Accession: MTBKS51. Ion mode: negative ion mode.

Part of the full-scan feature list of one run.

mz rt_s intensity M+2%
501.918 43 1.7e2 -
272.955 43 6.1e2 -
288.933 43 4.3e2 19
402.912 43 2.6e2 -
516.891 43 2.5e2 59
502.917 43 2.2e2 -
273.959 43 2.1e2 -
386.936 43 2.0e2 -
403.915 43 1.2e2 -
630.874 43 1.0e2 -
632.872 43 9.2e1 -
387.938 43 8.8e1 -
614.894 43 7.6e1 -
746.846 43 7.4e1 -
174.954 44 2.3e2 -
274.956 44 2.2e2 -
532.872 44 1.4e2 -
418.891 44 9.0e1 -
404.916 44 8.9e1 -
130.973 44 7.8e1 -
615.897 44 6.6e1 -
114.986 44 2.8e2 -
158.975 46 6.5e2 -
662.739 46 1.4e2 -
215.043 46 1.1e2 -
145.930 46 1.0e2 -
548.760 47 1.1e3 40
716.680 47 7.3e2 -
800.643 47 7.2e2 -
802.644 47 5.4e2 -
718.682 47 4.6e2 -
884.605 47 4.5e2 -
634.720 47 4.5e2 -
886.609 47 4.2e2 -
382.840 47 4.1e2 -
968.567 47 3.7e2 94
1052.527 47 3.1e2 -
1136.490 47 2.8e2 -
1306.414 47 2.7e2 -
1304.414 47 1.8e2 -
1558.296 47 1.7e2 -
280.908 47 1.4e2 -
1388.385 47 1.3e2 -
1391.373 47 1.2e2 -
720.681 47 1.2e2 -
1348.412 47 1.1e2 -
532.788 47 1.1e2 -
1556.300 47 9.5e1 -
1347.396 47 7.6e1 -
384.837 47 5.4e1 -
296.877 47 1.5e3 -
380.839 47 1.2e3 -
464.799 47 9.4e2 40
212.919 47 5.6e2 -
298.879 47 3.9e2 -
1474.333 47 2.0e2 -
112.984 47 1.7e2 -
1308.414 47 1.7e2 -
1223.452 47 1.3e2 -
552.763 47 1.1e2 -
1473.329 47 7.9e1 -
806.602 48 9.5e2 -
808.601 48 6.1e2 -
722.641 48 5.7e2 -
892.564 48 5.0e2 -
724.638 48 3.7e2 -
640.679 48 3.2e2 -
1060.493 48 3.0e2 -
130.957 48 2.8e2 -
1144.452 48 2.0e2 -
1604.280 48 6.1e1 -
128.955 48 2.9e3 -
554.719 48 4.3e2 -
812.567 48 2.4e2 -
388.798 48 1.7e2 -
129.963 48 9.6e1 -
173.102 49 4.2e2 -
131.081 49 1.9e2 -
1174.454 49 6.2e1 -
131.044 50 8.2e2 -
113.034 50 1.0e2 -
114.018 50 7.0e1 -
132.028 50 1.3e3 -
145.058 50 1.1e3 -
108.902 50 4.2e2 -
333.055 50 2.3e2 -
127.048 50 2.0e2 -
259.022 51 9.5e1 -
504.759 51 8.0e1 -
162.937 51 8.7e2 -
245.041 51 3.0e2 -
197.916 51 2.0e2 -
164.938 51 8.5e1 -
165.039 51 7.1e1 -
608.689 51 5.8e1 -
102.054 52 6.4e1 -
107.992 53 5.5e1 -
353.089 53 1.3e2 -
603.003 54 1.3e2 -
513.119 54 5.5e1 -
